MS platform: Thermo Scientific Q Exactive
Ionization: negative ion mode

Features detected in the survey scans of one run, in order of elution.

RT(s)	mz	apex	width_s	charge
1024	550.950	6.5e5	29	-
1024	884.956	2.7e5	5	-
1024	541.964	2.5e5	2	-
1024	659.977	2.5e5	2	-
1024	130.061	2.4e5	2	-
1025	614.986	1.6e6	36	-
1025	345.220	2.6e5	2	-
1025	533.950	2.5e5	3	-
1025	342.979	1.8e6	60	1
1025	209.004	1.1e6	46	-
1025	632.952	7.0e5	35	-
1025	463.970	5.3e5	3	-
1025	639.956	5.0e5	7	-
1025	904.984	4.3e5	3	-
1025	741.004	3.0e5	2	-
1025	541.098	2.5e5	2	-
1025	305.194	1.6e6	6	1
1025	545.972	1.2e6	18	-
1025	504.971	9.9e5	16	-
1025	387.272	8.9e5	3	-
1025	304.821	5.6e5	2	-
1025	451.987	3.7e5	2	-
1025	720.951	3.6e5	4	-
1025	103.040	3.2e5	5	-
1025	680.958	1.5e6	26	-
1025	658.976	1.1e6	29	-
1025	598.955	1.1e6	15	-
1025	676.965	4.3e5	2	-
1025	365.965	4.2e5	3	-
1025	459.095	4.1e5	7	-
1025	595.492	3.7e5	3	-
1025	628.966	2.9e5	5	-
1026	512.986	1.2e6	26	2
1026	377.092	4.4e5	9	-
1026	802.953	3.3e5	4	-
1026	122.022	8.3e5	35	-
1026	390.001	4.5e5	4	-
1026	493.492	3.6e5	4	-
1026	118.970	1.1e6	18	-
1026	740.978	7.3e5	20	-
1026	82.003	6.2e5	5	-
1026	471.985	4.1e5	6	-
1026	180.932	3.0e5	13	-
1026	587.978	2.7e5	7	-
1027	106.041	7.2e5	3	-
1027	100.010	6.2e5	18	-
1027	505.473	4.1e5	8	-
1027	763.462	3.8e5	2	-
1027	142.322	3.0e5	3	-
1027	139.730	2.8e5	3	-
1027	83.025	2.6e5	2	-
1027	292.011	2.3e5	2	-
1028	606.970	5.6e5	7	-
1028	633.980	3.0e5	3	-
1028	265.017	5.6e5	27	-
1028	494.995	3.1e5	5	-
1028	182.013	1.3e6	43	-
1028	429.024	4.7e5	11	-
1028	845.465	3.4e5	1	-
1028	364.978	2.6e5	15	-
1028	751.976	3.5e5	2	-
1028	811.948	3.3e5	3	-
1028	541.098	2.4e5	7	-
1029	565.969	5.1e5	5	-
1029	616.997	4.6e5	3	-
1029	412.992	4.5e5	2	-
1029	534.981	3.1e5	2	-
1029	529.986	2.7e5	4	-
1029	142.084	2.6e5	4	-
1029	307.003	2.3e5	2	-
1029	291.008	1.3e6	54	-
1029	198.976	6.3e5	14	-
1029	568.009	4.7e5	6	-
1029	542.480	2.4e5	2	-
1029	803.963	5.9e5	7	-
1029	480.968	3.6e5	3	-
1030	554.991	4.3e5	5	-
1030	97.027	3.4e5	1	-
1030	283.264	2.6e5	5	-
1030	135.046	2.6e5	3	-
1030	305.189	1.7e6	7	1
1030	387.263	9.6e5	5	-
1030	222.896	4.7e5	2	-
1030	469.346	3.9e5	3	-
1030	304.825	3.9e5	2	-
1030	729.975	3.5e5	2	-
1030	815.944	2.6e5	3	-
1030	562.971	5.6e5	2	-
1030	604.516	5.6e5	2	-
1030	82.003	5.5e5	1	-
1031	762.962	1.3e6	25	-
1031	635.963	5.0e5	3	-
1031	838.042	4.0e5	2	-
1031	886.467	3.5e5	3	-
1031	674.977	2.5e5	4	-
1031	529.969	2.4e5	6	-
1031	586.975	1.7e6	23	-
1031	127.997	1.6e6	36	-
1031	386.785	1.3e6	12	1
1031	468.707	5.5e5	13	-
1031	424.982	2.9e5	2	-
1031	344.811	2.8e5	3	-
1031	927.467	2.7e5	4	-
1031	143.108	2.6e5	5	-
1031	522.470	3.7e5	2	-
1032	869.991	3.2e5	2	-
1032	852.951	2.9e5	2	-
1032	696.989	1.3e6	42	-
1032	914.985	4.6e5	3	-
1032	647.972	4.6e5	2	-
1032	546.474	4.5e5	13	-
1032	557.954	2.9e5	5	-
1032	526.987	2.8e5	6	-
1032	135.046	2.7e5	5	-
1032	172.958	2.6e5	3	-
1032	223.147	8.4e5	9	-
1032	714.956	7.8e5	13	-
1032	305.226	7.6e5	9	-
1032	721.959	6.1e5	3	-
1032	429.024	4.8e5	5	-
1032	387.316	3.9e5	9	-
1032	430.984	2.9e5	6	-
1032	619.020	2.5e5	5	-
1032	822.980	8.4e5	12	-
1032	128.005	3.9e5	16	-
1032	850.525	3.7e5	4	-
1032	583.482	3.4e5	6	-
1032	636.493	3.4e5	3	-
1032	676.994	3.3e5	3	-
1032	447.967	2.9e5	2	-
1032	615.955	2.9e5	7	-
1033	493.995	1.2e6	51	-
1033	845.964	4.3e5	2	-
1033	669.977	3.3e5	3	-
1033	224.999	8.4e5	47	-
1033	280.979	7.6e5	37	-
1033	493.492	3.9e5	5	-
1033	451.988	3.2e5	2	-
1033	265.075	2.9e5	3	-
1033	181.035	2.9e5	5	-
1033	800.470	3.4e5	4	-
1033	763.962	3.3e5	2	-
1033	550.621	2.6e5	5	-
1034	735.507	2.7e5	5	-
1034	551.976	2.4e5	4	-
1034	304.819	7.9e5	8	-
1034	587.475	5.7e5	8	-
1034	833.983	4.8e5	2	-
1034	605.016	2.9e5	2	-
1034	627.976	1.8e6	27	-
1034	792.981	4.5e5	2	-
1034	386.735	4.2e5	8	-
1034	878.962	3.7e5	2	-
1034	967.969	3.2e5	3	-
1034	759.966	2.9e5	4	-
1034	652.963	2.6e5	4	-
1034	869.989	2.5e5	2	-
1035	141.235	6.0e5	5	-
1035	553.959	3.3e5	3	-
1035	203.033	2.4e5	2	-
1035	832.983	1.1e6	9	-
1035	860.995	6.5e5	9	-
1035	304.847	5.8e5	2	-
1035	534.980	3.7e5	8	-
1035	863.006	2.8e5	1	-
1035	99.038	2.7e5	2	-
1035	222.893	9.2e5	7	-
1035	347.021	7.2e5	20	-
1035	799.967	5.2e5	2	-
1035	718.469	4.6e5	4	-
1035	688.975	4.4e5	1	-
1035	781.003	4.0e5	2	-
1036	141.967	6.7e5	2	-
1036	665.984	3.4e5	2	-
1036	361.993	3.0e5	6	-
1036	156.998	3.1e5	3	-
1036	521.970	5.0e5	3	-
1036	624.484	4.9e5	2	-
1036	509.987	3.3e5	2	-
1036	837.979	2.9e5	2	-
1036	823.012	2.8e5	4	-
1036	553.989	1.2e6	23	-
1036	635.992	8.0e5	9	2
1036	362.982	6.0e5	15	-
1036	685.976	5.9e5	4	-
1036	809.523	4.9e5	3	-
1036	774.976	3.7e5	2	-
1037	428.023	1.8e6	53	-
1037	575.495	1.5e6	41	-
1037	387.269	1.3e6	10	-
1037	469.353	6.3e5	10	-
1037	904.985	4.9e5	5	-
1037	444.985	4.3e5	4	-
1037	932.527	3.8e5	2	-
1037	630.960	3.2e5	2	-
1037	645.475	2.8e5	6	-
1037	591.971	2.8e5	3	-
1037	345.220	2.8e5	8	-
1037	844.964	1.3e6	26	-
1037	926.966	1.0e6	41	-
